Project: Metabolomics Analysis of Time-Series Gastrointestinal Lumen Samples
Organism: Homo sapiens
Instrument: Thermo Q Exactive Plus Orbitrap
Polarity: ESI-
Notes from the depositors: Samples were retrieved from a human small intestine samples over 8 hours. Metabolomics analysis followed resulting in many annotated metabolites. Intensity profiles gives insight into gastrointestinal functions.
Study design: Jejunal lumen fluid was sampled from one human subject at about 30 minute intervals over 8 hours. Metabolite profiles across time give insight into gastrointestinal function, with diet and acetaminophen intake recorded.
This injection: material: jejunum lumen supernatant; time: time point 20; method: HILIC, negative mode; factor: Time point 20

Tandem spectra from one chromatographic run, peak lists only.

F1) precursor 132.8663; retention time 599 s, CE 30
peak_mz | relative abundance %
---: | ---:
132.8662 | 100
75.6976 | 2
85.8869 | 2
70.2682 | 2
101.2078 | 2

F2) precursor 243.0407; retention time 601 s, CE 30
peak_mz | relative abundance %
---: | ---:
122.0235 | 100
123.0296 | 58
75.0117 | 57
174.9550 | 39
88.0358 | 30
153.9955 | 29
146.9600 | 28
64.9510 | 14
243.0416 | 8
120.0081 | 7

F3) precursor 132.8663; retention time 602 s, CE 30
peak_mz | relative abundance %
---: | ---:
132.8665 | 100
57.9711 | 3
65.0125 | 3
101.8734 | 2

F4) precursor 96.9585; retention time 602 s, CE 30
peak_mz | relative abundance %
---: | ---:
96.9585 | 100
78.9575 | 7
79.9558 | 6

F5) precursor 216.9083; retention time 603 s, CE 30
peak_mz | relative abundance %
---: | ---:
96.9585 | 100
216.9087 | 3

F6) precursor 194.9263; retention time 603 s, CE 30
peak_mz | relative abundance %
---: | ---:
96.9585 | 100

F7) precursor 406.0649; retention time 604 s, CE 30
peak_mz | relative abundance %
---: | ---:
96.9585 | 100

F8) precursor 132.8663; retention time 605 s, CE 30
peak_mz | relative abundance %
---: | ---:
132.8663 | 100
70.6081 | 3
70.4939 | 3
84.7039 | 2
124.6512 | 2
62.6412 | 2
71.5925 | 2

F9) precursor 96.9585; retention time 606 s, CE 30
peak_mz | relative abundance %
---: | ---:
96.9585 | 100
79.9558 | 7
78.9575 | 4

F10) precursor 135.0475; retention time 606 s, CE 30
peak_mz | relative abundance %
---: | ---:
91.0576 | 100
74.0316 | 25
51.0296 | 24
135.0473 | 22
76.0878 | 20

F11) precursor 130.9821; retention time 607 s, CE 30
peak_mz | relative abundance %
---: | ---:
79.7650 | 100
82.5358 | 99
66.7613 | 96
81.9035 | 95

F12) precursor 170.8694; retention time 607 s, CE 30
peak_mz | relative abundance %
---: | ---:
126.8795 | 100

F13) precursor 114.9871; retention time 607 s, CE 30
peak_mz | relative abundance %
---: | ---:
102.9872 | 100
86.9921 | 3

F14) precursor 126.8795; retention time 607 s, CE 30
peak_mz | relative abundance %
---: | ---:
126.8796 | 100
98.3917 | 5
72.5595 | 5
105.0712 | 5

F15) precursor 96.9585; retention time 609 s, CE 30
peak_mz | relative abundance %
---: | ---:
96.9585 | 100
78.9575 | 11
79.9557 | 5
61.9569 | 1

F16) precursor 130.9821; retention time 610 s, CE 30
peak_mz | relative abundance %
---: | ---:
118.9652 | 100
64.9314 | 77
71.0460 | 76
51.0559 | 75

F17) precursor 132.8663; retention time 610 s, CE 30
peak_mz | relative abundance %
---: | ---:
132.8662 | 100
95.2990 | 3
83.0937 | 3
52.2378 | 3
93.4372 | 3
87.8592 | 2

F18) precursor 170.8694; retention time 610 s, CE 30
peak_mz | relative abundance %
---: | ---:
126.8795 | 100

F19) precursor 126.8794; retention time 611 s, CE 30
peak_mz | relative abundance %
---: | ---:
126.8795 | 100
116.9027 | 4
61.4701 | 4
102.4128 | 4
86.9519 | 4
77.3578 | 4

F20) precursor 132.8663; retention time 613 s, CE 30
peak_mz | relative abundance %
---: | ---:
132.8663 | 100
81.4085 | 3
59.9424 | 2
88.1222 | 2

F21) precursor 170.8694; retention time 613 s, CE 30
peak_mz | relative abundance %
---: | ---:
126.8795 | 100

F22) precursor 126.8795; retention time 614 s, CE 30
peak_mz | relative abundance %
---: | ---:
126.8795 | 100
98.2933 | 6
64.8438 | 6
60.1183 | 5
96.1390 | 5

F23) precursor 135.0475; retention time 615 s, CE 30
peak_mz | relative abundance %
---: | ---:
91.0577 | 100
135.0476 | 17
93.1220 | 12

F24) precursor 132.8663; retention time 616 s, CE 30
peak_mz | relative abundance %
---: | ---:
132.8662 | 100
78.5484 | 2
51.8845 | 2
95.2486 | 2
105.9068 | 2
55.8827 | 2

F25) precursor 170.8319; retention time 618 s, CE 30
peak_mz | relative abundance %
---: | ---:
126.8795 | 100
170.8318 | 62

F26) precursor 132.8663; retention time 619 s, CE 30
peak_mz | relative abundance %
---: | ---:
132.8663 | 100
94.8356 | 2
98.0737 | 2

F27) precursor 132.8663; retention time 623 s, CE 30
peak_mz | relative abundance %
---: | ---:
132.8663 | 100
110.5290 | 2
128.2039 | 2
67.3457 | 2
91.6913 | 2
70.6726 | 1
54.4211 | 1
118.9002 | 1

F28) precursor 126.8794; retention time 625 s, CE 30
peak_mz | relative abundance %
---: | ---:
126.8794 | 100
87.9915 | 4

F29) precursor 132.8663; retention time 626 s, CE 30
peak_mz | relative abundance %
---: | ---:
132.8662 | 100
107.7667 | 2
64.8192 | 2
55.3996 | 2

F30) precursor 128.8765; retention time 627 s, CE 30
peak_mz | relative abundance %
---: | ---:
128.8766 | 100
120.3711 | 7
82.2419 | 7
71.6378 | 6
90.1609 | 6
70.7678 | 6
88.4965 | 6
74.5149 | 6

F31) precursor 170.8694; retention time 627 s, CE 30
peak_mz | relative abundance %
---: | ---:
126.8795 | 100

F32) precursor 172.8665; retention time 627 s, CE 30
peak_mz | relative abundance %
---: | ---:
128.8765 | 100

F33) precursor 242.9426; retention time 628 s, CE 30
peak_mz | relative abundance %
---: | ---:
174.9547 | 100
146.9596 | 66
190.9426 | 3
115.9560 | 3
118.9642 | 3

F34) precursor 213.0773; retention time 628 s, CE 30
peak_mz | relative abundance %
---: | ---:
213.0772 | 100
64.9687 | 14
149.1152 | 10
147.0997 | 5
63.9609 | 3
167.8199 | 1
169.8816 | 1

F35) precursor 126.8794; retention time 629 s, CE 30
peak_mz | relative abundance %
---: | ---:
126.8795 | 100
55.8136 | 4
95.2242 | 4
82.0636 | 3
55.1652 | 3
50.5597 | 3

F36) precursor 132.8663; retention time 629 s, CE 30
peak_mz | relative abundance %
---: | ---:
132.8663 | 100
80.8816 | 2
108.9698 | 2
108.0242 | 2

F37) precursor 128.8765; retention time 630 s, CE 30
peak_mz | relative abundance %
---: | ---:
128.8767 | 100
94.5226 | 6
113.5178 | 6
60.7922 | 6
63.2313 | 6
78.6320 | 5
91.8207 | 5
97.6019 | 5

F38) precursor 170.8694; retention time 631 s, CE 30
peak_mz | relative abundance %
---: | ---:
126.8795 | 100

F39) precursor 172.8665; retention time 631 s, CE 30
peak_mz | relative abundance %
---: | ---:
128.8765 | 100

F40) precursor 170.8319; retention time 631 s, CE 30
peak_mz | relative abundance %
---: | ---:
126.8795 | 100
170.8318 | 19

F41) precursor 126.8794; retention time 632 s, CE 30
peak_mz | relative abundance %
---: | ---:
126.8795 | 100
67.9072 | 4
77.4771 | 4
53.8345 | 3
54.4084 | 3
66.8181 | 3
60.5441 | 3

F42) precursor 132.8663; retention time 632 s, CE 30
peak_mz | relative abundance %
---: | ---:
132.8663 | 100
79.9341 | 2
125.0962 | 2
119.0659 | 1

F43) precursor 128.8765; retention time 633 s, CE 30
peak_mz | relative abundance %
---: | ---:
128.8766 | 100
84.4817 | 6
79.2467 | 6
126.7152 | 6
51.2796 | 5

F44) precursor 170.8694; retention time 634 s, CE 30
peak_mz | relative abundance %
---: | ---:
126.8795 | 100

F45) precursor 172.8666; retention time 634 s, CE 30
peak_mz | relative abundance %
---: | ---:
128.8765 | 100

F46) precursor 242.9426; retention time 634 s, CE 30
peak_mz | relative abundance %
---: | ---:
174.9548 | 100
146.9595 | 63
200.4870 | 4
151.2285 | 3
222.5098 | 3
100.6618 | 2
80.1764 | 2
109.1360 | 2

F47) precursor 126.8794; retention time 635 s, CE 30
peak_mz | relative abundance %
---: | ---:
126.8794 | 100
70.5885 | 4
60.7108 | 3
92.2454 | 3
66.3737 | 3
119.1723 | 3
50.0090 | 3
50.4784 | 3

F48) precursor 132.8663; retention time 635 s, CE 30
peak_mz | relative abundance %
---: | ---:
132.8663 | 100
55.9347 | 2
66.0030 | 2
67.0659 | 2

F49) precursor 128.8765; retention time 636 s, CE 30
peak_mz | relative abundance %
---: | ---:
128.8764 | 100
66.5185 | 6
85.8027 | 6

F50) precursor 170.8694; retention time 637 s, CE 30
peak_mz | relative abundance %
---: | ---:
126.8795 | 100

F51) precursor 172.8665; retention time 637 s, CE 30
peak_mz | relative abundance %
---: | ---:
128.8765 | 100

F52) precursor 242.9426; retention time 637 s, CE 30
peak_mz | relative abundance %
---: | ---:
174.9548 | 100
146.9598 | 70
118.9654 | 4
124.9146 | 3
130.9020 | 3

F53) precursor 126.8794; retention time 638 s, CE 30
peak_mz | relative abundance %
---: | ---:
126.8795 | 100
107.3143 | 3
83.5658 | 3
80.9146 | 2

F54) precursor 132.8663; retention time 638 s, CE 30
peak_mz | relative abundance %
---: | ---:
132.8662 | 100
89.9019 | 2
50.5657 | 2
64.0903 | 1
111.3998 | 1

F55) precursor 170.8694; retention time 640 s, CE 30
peak_mz | relative abundance %
---: | ---:
126.8795 | 100

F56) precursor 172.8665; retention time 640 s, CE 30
peak_mz | relative abundance %
---: | ---:
128.8765 | 100

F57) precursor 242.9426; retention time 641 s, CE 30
peak_mz | relative abundance %
---: | ---:
174.9546 | 100
146.9598 | 74
200.4938 | 7
83.2726 | 3
211.6155 | 3
239.9597 | 3
83.5811 | 3
110.6310 | 3
159.2353 | 3

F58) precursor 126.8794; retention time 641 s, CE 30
peak_mz | relative abundance %
---: | ---:
126.8795 | 100
67.6724 | 4
73.9973 | 3
63.6413 | 3

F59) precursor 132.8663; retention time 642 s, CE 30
peak_mz | relative abundance %
---: | ---:
132.8663 | 100
124.1212 | 2
128.5881 | 1

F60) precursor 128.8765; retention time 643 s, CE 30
peak_mz | relative abundance %
---: | ---:
128.8765 | 100
125.4419 | 6
121.4874 | 5
63.2415 | 5
64.1409 | 5
